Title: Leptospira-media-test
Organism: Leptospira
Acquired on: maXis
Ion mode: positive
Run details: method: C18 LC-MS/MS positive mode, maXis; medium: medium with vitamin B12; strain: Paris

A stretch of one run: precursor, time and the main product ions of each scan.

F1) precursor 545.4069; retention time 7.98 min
peak 283.2623 / 0.04
peak 545.4076 / 1.00

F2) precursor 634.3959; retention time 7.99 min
peak 133.0857 / 0.04
peak 283.2683 / 0.28
peak 284.2696 / 0.07
peak 311.2987 / 0.34
peak 312.3044 / 0.04
peak 569.3219 / 0.04
peak 631.4014 / 0.06
peak 631.8945 / 0.06
peak 632.3862 / 0.05
peak 634.3965 / 1.00

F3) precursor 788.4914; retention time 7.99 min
peak 89.0625 / 0.07
peak 133.0874 / 0.13
peak 177.1118 / 0.07
peak 311.3014 / 0.38
peak 312.3045 / 0.13
peak 569.3298 / 0.04
peak 722.4528 / 0.04
peak 785.4827 / 0.12
peak 785.9836 / 0.09
peak 786.4758 / 0.09
peak 788.4888 / 1.00

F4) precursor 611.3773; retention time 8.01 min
peak 133.0890 / 0.05
peak 283.2661 / 0.20
peak 284.2740 / 0.04
peak 311.2992 / 0.16
peak 312.3033 / 0.03
peak 608.3676 / 0.03
peak 609.3725 / 0.03
peak 611.3765 / 1.00

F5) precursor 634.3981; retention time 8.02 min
peak 89.0615 / 0.04
peak 133.0883 / 0.10
peak 283.2669 / 0.18
peak 284.2664 / 0.11
peak 311.2998 / 0.42
peak 312.3006 / 0.10
peak 481.2740 / 0.04
peak 630.8833 / 0.04
peak 634.3950 / 1.00

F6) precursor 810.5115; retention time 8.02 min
peak 89.0610 / 0.07
peak 133.0879 / 0.19
peak 177.1126 / 0.05
peak 307.2704 / 0.03
peak 311.2977 / 0.47
peak 312.3023 / 0.18
peak 375.2139 / 0.03
peak 437.2425 / 0.03
peak 806.5618 / 0.03
peak 807.4963 / 0.10
peak 807.9893 / 0.10
peak 808.5052 / 0.04
peak 808.9961 / 0.03
peak 810.5048 / 1.00

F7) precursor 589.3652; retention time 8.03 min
peak 89.0580 / 0.01
peak 133.0895 / 0.02
peak 177.1171 / 0.02
peak 283.2677 / 0.20
peak 284.2708 / 0.05
peak 311.3009 / 0.05
peak 312.2997 / 0.01
peak 481.2681 / 0.01
peak 586.3452 / 0.02
peak 586.8565 / 0.02
peak 589.3640 / 1.00

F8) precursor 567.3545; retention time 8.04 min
peak 89.0635 / 0.01
peak 133.0894 / 0.03
peak 155.0739 / 0.01
peak 283.2671 / 0.28
peak 284.2719 / 0.04
peak 311.3004 / 0.04
peak 564.3359 / 0.02
peak 567.3496 / 1.00

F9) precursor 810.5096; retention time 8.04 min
peak 89.0621 / 0.05
peak 133.0868 / 0.09
peak 177.1130 / 0.05
peak 287.1542 / 0.02
peak 309.2827 / 0.02
peak 311.2998 / 0.59
peak 312.3026 / 0.13
peak 481.2688 / 0.02
peak 525.2993 / 0.03
peak 807.4967 / 0.06
peak 808.0000 / 0.05
peak 808.4908 / 0.02
peak 808.9957 / 0.03
peak 810.5040 / 1.00

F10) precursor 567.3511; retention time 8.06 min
peak 89.0584 / 0.01
peak 95.0873 / 0.01
peak 133.0898 / 0.02
peak 283.2673 / 0.22
peak 284.2752 / 0.04
peak 311.2988 / 0.03
peak 564.3450 / 0.03
peak 565.3495 / 0.01
peak 567.3514 / 1.00

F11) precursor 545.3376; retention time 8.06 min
peak 87.0466 / 0.01
peak 89.0611 / 0.02
peak 133.0866 / 0.01
peak 177.1132 / 0.01
peak 283.2196 / 0.01
peak 283.2679 / 0.28
peak 284.2712 / 0.06
peak 285.2772 / 0.01
peak 311.2986 / 0.01
peak 542.3328 / 0.03
peak 542.8350 / 0.02
peak 543.3245 / 0.01
peak 545.3388 / 1.00

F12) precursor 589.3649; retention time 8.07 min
peak 99.0455 / 0.02
peak 133.0869 / 0.02
peak 177.1139 / 0.02
peak 283.2686 / 0.20
peak 284.2693 / 0.05
peak 309.2849 / 0.02
peak 311.2975 / 0.06
peak 312.2962 / 0.03
peak 575.3426 / 0.02
peak 587.3723 / 0.02
peak 589.3643 / 1.00

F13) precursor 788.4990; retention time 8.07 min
peak 89.0621 / 0.04
peak 133.0877 / 0.08
peak 155.0732 / 0.02
peak 177.1143 / 0.05
peak 287.1543 / 0.02
peak 311.2340 / 0.03
peak 311.2994 / 0.65
peak 312.3050 / 0.15
peak 331.1788 / 0.03
peak 785.4881 / 0.07
peak 785.9864 / 0.06
peak 786.4891 / 0.04
peak 786.9935 / 0.03
peak 788.4945 / 1.00

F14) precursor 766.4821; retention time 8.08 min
peak 89.0621 / 0.03
peak 133.0871 / 0.13
peak 175.1005 / 0.02
peak 177.1130 / 0.03
peak 311.3000 / 0.54
peak 312.3061 / 0.12
peak 375.2104 / 0.02
peak 525.3026 / 0.02
peak 763.4720 / 0.06
peak 763.5430 / 0.02
peak 763.9753 / 0.07
peak 764.4781 / 0.03
peak 764.9731 / 0.03
peak 766.4797 / 1.00

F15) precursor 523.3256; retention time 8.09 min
peak 89.0629 / 0.01
peak 283.2121 / 0.01
peak 283.2684 / 0.38
peak 284.2723 / 0.06
peak 311.3040 / 0.01
peak 520.3088 / 0.02
peak 520.8149 / 0.02
peak 523.3257 / 1.00

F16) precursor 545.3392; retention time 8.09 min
peak 89.0620 / 0.01
peak 133.0882 / 0.02
peak 177.1167 / 0.01
peak 283.2684 / 0.21
peak 284.2710 / 0.05
peak 285.2737 / 0.01
peak 311.2985 / 0.02
peak 393.2108 / 0.01
peak 494.0151 / 0.01
peak 542.3346 / 0.02
peak 542.8345 / 0.02
peak 545.3387 / 1.00

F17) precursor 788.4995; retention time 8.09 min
peak 89.0620 / 0.06
peak 133.0878 / 0.09
peak 177.1132 / 0.03
peak 283.1760 / 0.02
peak 311.2999 / 0.69
peak 312.3046 / 0.13
peak 313.3058 / 0.02
peak 331.1859 / 0.02
peak 481.2621 / 0.03
peak 525.2939 / 0.03
peak 785.4830 / 0.10
peak 785.9855 / 0.06
peak 786.4918 / 0.04
peak 788.4950 / 1.00

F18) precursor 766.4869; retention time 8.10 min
peak 89.0618 / 0.05
peak 133.0882 / 0.10
peak 177.1173 / 0.04
peak 243.1264 / 0.02
peak 287.1560 / 0.02
peak 311.2997 / 0.68
peak 312.3039 / 0.13
peak 481.2721 / 0.03
peak 525.2979 / 0.02
peak 619.3223 / 0.02
peak 763.4755 / 0.08
peak 763.9751 / 0.06
peak 764.4812 / 0.06
peak 766.4808 / 1.00

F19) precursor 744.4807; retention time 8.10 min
peak 89.0623 / 0.08
peak 133.0889 / 0.13
peak 155.0723 / 0.04
peak 177.1173 / 0.05
peak 265.2575 / 0.03
peak 311.3018 / 1.00
peak 312.3047 / 0.19
peak 313.3100 / 0.05
peak 331.1795 / 0.04
peak 603.5422 / 0.11
peak 604.5529 / 0.04
peak 741.4581 / 0.18
peak 741.9643 / 0.08
peak 742.4529 / 0.10

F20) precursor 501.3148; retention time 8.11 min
peak 155.0760 / 0.02
peak 283.2701 / 0.44
peak 284.2723 / 0.07
peak 498.7978 / 0.05
peak 499.3024 / 0.03
peak 501.3126 / 1.00

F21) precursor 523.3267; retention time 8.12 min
peak 89.0622 / 0.02
peak 133.0931 / 0.02
peak 283.2160 / 0.02
peak 283.2706 / 0.43
peak 284.2731 / 0.07
peak 311.3009 / 0.04
peak 520.3167 / 0.03
peak 523.3275 / 1.00

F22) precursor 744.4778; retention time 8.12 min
peak 89.0623 / 0.05
peak 133.0881 / 0.10
peak 177.1140 / 0.02
peak 195.1296 / 0.02
peak 311.3022 / 0.67
peak 312.3062 / 0.14
peak 313.3047 / 0.02
peak 603.5433 / 0.06
peak 604.5450 / 0.04
peak 605.5513 / 0.03
peak 741.4631 / 0.08
peak 741.9658 / 0.07
peak 742.4614 / 0.05
peak 744.4693 / 1.00

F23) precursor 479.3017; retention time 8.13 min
peak 111.0453 / 0.07
peak 283.2696 / 0.85
peak 284.2743 / 0.14
peak 308.1187 / 0.10
peak 364.1812 / 0.07
peak 476.2911 / 0.11
peak 476.7996 / 0.07
peak 479.3001 / 1.00

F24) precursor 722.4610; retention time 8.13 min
peak 87.0447 / 0.02
peak 133.0877 / 0.09
peak 177.1147 / 0.05
peak 199.1030 / 0.02
peak 287.1555 / 0.02
peak 311.3012 / 0.57
peak 312.3057 / 0.15
peak 577.5359 / 0.03
peak 578.5338 / 0.13
peak 579.5425 / 0.03
peak 719.4450 / 0.09
peak 719.9488 / 0.05
peak 720.4561 / 0.04
peak 722.4546 / 1.00

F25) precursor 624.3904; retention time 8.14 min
peak 309.2853 / 0.02
peak 331.9626 / 0.01
peak 393.9789 / 0.02
peak 413.9844 / 0.01
peak 415.9804 / 0.01
peak 455.9964 / 0.02
peak 476.0031 / 0.02
peak 478.0009 / 0.04
peak 540.0183 / 0.11
peak 541.0202 / 0.01
peak 558.0291 / 0.04
peak 622.0423 / 1.00
peak 624.3896 / 0.13

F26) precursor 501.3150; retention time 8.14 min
peak 217.1104 / 0.11
peak 283.2321 / 0.06
peak 283.2700 / 1.00
peak 284.2712 / 0.16
peak 498.2973 / 0.06
peak 499.3690 / 0.16
peak 501.3134 / 0.79

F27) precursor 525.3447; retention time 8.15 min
peak 133.0892 / 0.04
peak 283.2700 / 0.37
peak 284.2743 / 0.07
peak 522.8436 / 0.03
peak 523.3247 / 0.16
peak 523.8271 / 0.05
peak 525.3443 / 1.00

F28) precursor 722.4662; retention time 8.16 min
peak 89.0622 / 0.07
peak 131.0722 / 0.02
peak 133.0888 / 0.09
peak 177.1163 / 0.04
peak 311.3018 / 0.68
peak 312.3047 / 0.16
peak 313.3032 / 0.02
peak 577.5232 / 0.05
peak 578.5353 / 0.11
peak 579.5331 / 0.03
peak 719.4502 / 0.11
peak 719.9503 / 0.10
peak 720.4593 / 0.03
peak 722.4579 / 1.00

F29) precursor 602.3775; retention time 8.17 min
peak 89.0625 / 0.02
peak 133.0877 / 0.01
peak 309.2865 / 0.20
peak 310.2477 / 0.01
peak 310.2883 / 0.05
peak 311.3000 / 0.03
peak 312.3047 / 0.01
peak 481.2671 / 0.01
peak 599.3663 / 0.01
peak 599.8665 / 0.01
peak 600.3973 / 0.01
peak 602.3762 / 1.00

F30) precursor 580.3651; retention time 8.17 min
peak 133.0904 / 0.01
peak 135.1206 / 0.01
peak 265.2601 / 0.01
peak 309.2221 / 0.01
peak 309.2868 / 0.21
peak 310.2893 / 0.04
peak 311.2969 / 0.02
peak 393.2159 / 0.01
peak 577.3552 / 0.03
peak 577.6913 / 0.02
peak 577.8542 / 0.01
peak 578.0272 / 0.01
peak 578.3561 / 0.01
peak 580.3630 / 1.00

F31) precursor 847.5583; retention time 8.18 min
peak 133.0904 / 0.01
peak 177.1169 / 0.01
peak 283.2706 / 0.04
peak 284.2755 / 0.02
peak 309.2894 / 0.01
peak 311.3008 / 0.04
peak 312.3085 / 0.01
peak 722.9630 / 0.01
peak 766.4876 / 0.01
peak 788.4997 / 0.02
peak 789.0012 / 0.02
peak 810.5029 / 0.01
peak 810.9999 / 0.01
peak 847.5574 / 1.00

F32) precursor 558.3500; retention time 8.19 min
peak 87.0462 / 0.01
peak 89.0614 / 0.01
peak 93.0717 / 0.01
peak 121.1045 / 0.01
peak 133.0919 / 0.01
peak 135.1180 / 0.01
peak 177.1165 / 0.01
peak 309.2867 / 0.27
peak 310.2902 / 0.07
peak 311.2991 / 0.02
peak 312.3050 / 0.01
peak 555.3419 / 0.01
peak 555.8361 / 0.01
peak 558.3482 / 1.00

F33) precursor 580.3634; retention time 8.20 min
peak 89.0617 / 0.02
peak 99.0504 / 0.01
peak 133.0884 / 0.02
peak 265.2675 / 0.01
peak 309.2844 / 0.21
peak 310.2886 / 0.06
peak 311.2928 / 0.01
peak 577.3500 / 0.03
peak 577.8497 / 0.01
peak 578.3547 / 0.02
peak 580.3633 / 1.00

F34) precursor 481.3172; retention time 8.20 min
peak 283.2693 / 0.44
peak 284.2704 / 0.07
peak 481.3130 / 1.00

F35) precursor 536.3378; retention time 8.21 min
peak 133.0928 / 0.01
peak 177.1223 / 0.01
peak 303.1431 / 0.01
peak 309.2851 / 0.37
peak 310.2904 / 0.08
peak 311.2964 / 0.02
peak 363.1779 / 0.01
peak 497.2943 / 0.02
peak 533.3276 / 0.02
peak 533.8281 / 0.03
peak 536.3358 / 1.00

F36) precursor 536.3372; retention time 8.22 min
peak 83.0850 / 0.01
peak 89.0618 / 0.02
peak 144.0822 / 0.01
peak 265.2591 / 0.01
peak 303.1511 / 0.01
peak 309.2865 / 0.32
peak 310.2855 / 0.10
peak 311.3186 / 0.02
peak 363.1860 / 0.01
peak 497.2976 / 0.01
peak 533.3295 / 0.03
peak 533.8254 / 0.03
peak 536.3350 / 1.00

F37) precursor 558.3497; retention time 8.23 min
peak 121.1014 / 0.02
peak 133.0886 / 0.02
peak 177.1149 / 0.02
peak 309.2851 / 0.36
peak 310.2905 / 0.10
peak 311.2987 / 0.02
peak 555.3457 / 0.02
peak 555.8539 / 0.01
peak 558.3492 / 1.00

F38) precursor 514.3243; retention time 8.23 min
peak 95.0878 / 0.04
peak 133.0877 / 0.04
peak 266.2640 / 0.02
peak 309.2844 / 0.41
peak 310.2919 / 0.13
peak 311.2993 / 0.04
peak 511.3102 / 0.03
peak 511.8177 / 0.03
peak 514.3222 / 1.00

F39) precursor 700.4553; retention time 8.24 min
peak 87.0472 / 0.03
peak 89.0621 / 0.05
peak 133.0877 / 0.09
peak 155.0740 / 0.04
peak 177.1160 / 0.03
peak 267.2757 / 0.05
peak 309.2855 / 0.04
peak 311.3015 / 1.00
peak 312.3082 / 0.28
peak 419.2281 / 0.03
peak 678.4274 / 0.03
peak 697.4354 / 0.08
peak 697.9371 / 0.12
peak 698.4326 / 0.06

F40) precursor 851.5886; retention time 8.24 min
peak 133.0858 / 0.01
peak 283.2655 / 0.02
peak 284.2743 / 0.02
peak 285.2723 / 0.01
peak 309.2837 / 0.01
peak 311.3060 / 0.01
peak 744.4810 / 0.01
peak 766.4746 / 0.01
peak 766.9855 / 0.01
peak 847.5641 / 0.01
peak 848.5531 / 0.02
peak 849.5696 / 0.01
peak 851.5865 / 1.00

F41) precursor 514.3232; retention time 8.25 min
peak 89.0656 / 0.03
peak 133.0917 / 0.03
peak 309.2870 / 0.55
peak 310.2904 / 0.08
peak 311.2925 / 0.05
peak 514.3224 / 1.00

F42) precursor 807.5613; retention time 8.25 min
peak 133.0921 / 0.01
peak 283.2701 / 0.02
peak 284.2751 / 0.01
peak 311.3003 / 0.02
peak 722.4512 / 0.01
peak 722.9591 / 0.01
peak 723.4539 / 0.01
peak 745.4899 / 0.01
peak 803.5217 / 0.01
peak 804.5312 / 0.01
peak 804.6075 / 0.01
peak 805.5450 / 0.02
peak 807.5594 / 1.00

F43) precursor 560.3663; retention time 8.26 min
peak 133.0880 / 0.02
peak 144.0815 / 0.01
peak 283.2701 / 0.02
peak 309.2856 / 0.22
peak 310.2898 / 0.03
peak 311.2997 / 0.02
peak 558.3495 / 0.32
peak 558.8488 / 0.18
peak 560.3652 / 1.00

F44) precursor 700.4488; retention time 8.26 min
peak 133.0868 / 0.09
peak 137.0633 / 0.03
peak 199.1389 / 0.06
peak 283.2692 / 0.20
peak 287.1600 / 0.03
peak 309.2881 / 0.07
peak 311.3004 / 0.68
peak 312.3059 / 0.12
peak 634.4032 / 0.03
peak 659.3000 / 0.11
peak 660.3034 / 0.05
peak 697.4313 / 0.05
peak 697.9249 / 0.05
peak 700.4427 / 1.00

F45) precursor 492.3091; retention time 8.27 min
peak 121.1055 / 0.14
peak 309.2857 / 1.00
peak 310.2853 / 0.35
peak 419.2408 / 0.12
peak 492.3080 / 0.97

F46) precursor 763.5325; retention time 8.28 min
peak 133.0895 / 0.01
peak 283.2691 / 0.02
peak 284.2722 / 0.02
peak 285.2715 / 0.01
peak 311.3012 / 0.03
peak 760.5037 / 0.02
peak 761.4459 / 0.01
peak 761.5146 / 0.02
peak 763.5333 / 1.00

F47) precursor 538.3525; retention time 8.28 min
peak 282.2911 / 0.02
peak 309.2843 / 0.26
peak 310.2891 / 0.05
peak 497.2894 / 0.02
peak 536.3350 / 0.25
peak 536.8370 / 0.16
peak 538.3515 / 1.00

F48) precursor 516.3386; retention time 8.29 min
peak 309.2858 / 0.50
peak 310.2885 / 0.10
peak 311.2979 / 0.04
peak 363.1800 / 0.03
peak 513.3318 / 0.05
peak 514.3271 / 0.27
peak 514.8227 / 0.12
peak 516.3365 / 1.00

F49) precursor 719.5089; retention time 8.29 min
peak 133.0903 / 0.01
peak 184.0773 / 0.01
peak 239.2403 / 0.01
peak 283.2700 / 0.02
peak 284.2669 / 0.01
peak 309.2885 / 0.01
peak 311.3005 / 0.04
peak 312.3032 / 0.01
peak 577.5306 / 0.17
peak 578.5364 / 0.06
peak 579.5356 / 0.01
peak 716.4437 / 0.01
peak 717.4845 / 0.05
peak 719.5069 / 1.00

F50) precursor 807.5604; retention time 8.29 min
peak 133.0859 / 0.02
peak 283.2676 / 0.03
peak 309.2858 / 0.14
peak 310.2868 / 0.04
peak 311.3067 / 0.02
peak 722.4531 / 0.01
peak 803.5193 / 0.03
peak 804.5303 / 0.08
peak 805.5430 / 0.05
peak 807.5599 / 1.00

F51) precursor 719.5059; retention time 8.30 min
peak 135.1204 / 0.02
peak 239.2461 / 0.01
peak 265.2609 / 0.01
peak 283.2731 / 0.01
peak 284.2746 / 0.01
peak 311.3014 / 0.04
peak 312.3063 / 0.01
peak 577.5325 / 0.18
peak 578.5330 / 0.08
peak 579.5352 / 0.01
peak 716.1077 / 0.01
peak 716.4669 / 0.02
peak 717.4884 / 0.03
peak 719.5057 / 1.00

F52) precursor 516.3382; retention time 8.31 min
peak 89.0623 / 0.03
peak 275.1154 / 0.04
peak 309.2858 / 0.26
peak 310.2888 / 0.06
peak 513.3470 / 0.06
peak 514.3254 / 0.24
peak 514.8230 / 0.10
peak 516.3375 / 1.00

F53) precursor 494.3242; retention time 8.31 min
peak 309.2845 / 0.38
peak 310.2924 / 0.09
peak 311.2949 / 0.05
peak 363.1790 / 0.06
peak 492.3117 / 0.08
peak 494.3249 / 1.00

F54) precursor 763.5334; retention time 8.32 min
peak 133.0907 / 0.02
peak 283.2733 / 0.02
peak 309.2858 / 0.07
peak 310.2890 / 0.02
peak 311.2974 / 0.02
peak 678.4295 / 0.02
peak 759.5142 / 0.02
peak 760.4967 / 0.04
peak 761.5201 / 0.08
peak 763.5313 / 1.00

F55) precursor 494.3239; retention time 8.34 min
peak 307.1155 / 0.11
peak 309.2908 / 0.15
peak 363.1795 / 0.10
peak 492.3058 / 0.15
peak 494.3265 / 1.00

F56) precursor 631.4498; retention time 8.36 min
peak 283.2704 / 0.02
peak 285.2744 / 0.01
peak 309.2858 / 0.02
peak 311.3027 / 0.04
peak 331.2209 / 0.02
peak 629.4351 / 0.12
peak 631.4524 / 1.00

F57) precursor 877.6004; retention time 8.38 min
peak 133.0882 / 0.02
peak 177.1126 / 0.02
peak 199.1382 / 0.07
peak 221.1436 / 0.02
peak 309.2849 / 0.10
peak 310.2877 / 0.04
peak 311.2777 / 0.02
peak 873.5692 / 0.07
peak 874.0505 / 0.03
peak 874.5745 / 0.10
peak 875.5693 / 0.04
peak 877.6037 / 1.00

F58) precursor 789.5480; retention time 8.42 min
peak 309.2851 / 0.07
peak 310.2916 / 0.04
peak 785.5129 / 0.04
peak 786.5183 / 0.07
peak 787.4602 / 0.03
peak 787.5392 / 0.06
peak 789.5475 / 1.00

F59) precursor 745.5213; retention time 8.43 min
peak 163.1559 / 0.03
peak 308.2994 / 0.05
peak 309.2856 / 0.04
peak 311.3029 / 0.06
peak 603.5444 / 0.41
peak 604.5499 / 0.10
peak 605.5542 / 0.08
peak 742.4839 / 0.04
peak 743.4374 / 0.03
peak 743.5132 / 0.03
peak 745.5208 / 1.00

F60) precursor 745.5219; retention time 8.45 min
peak 135.1203 / 0.05
peak 151.1513 / 0.05
peak 265.2595 / 0.07
peak 603.5474 / 0.75
peak 604.5527 / 0.34
peak 605.5568 / 0.17
peak 606.5594 / 0.06
peak 742.5001 / 0.08
peak 743.4923 / 0.06
peak 745.5222 / 1.00
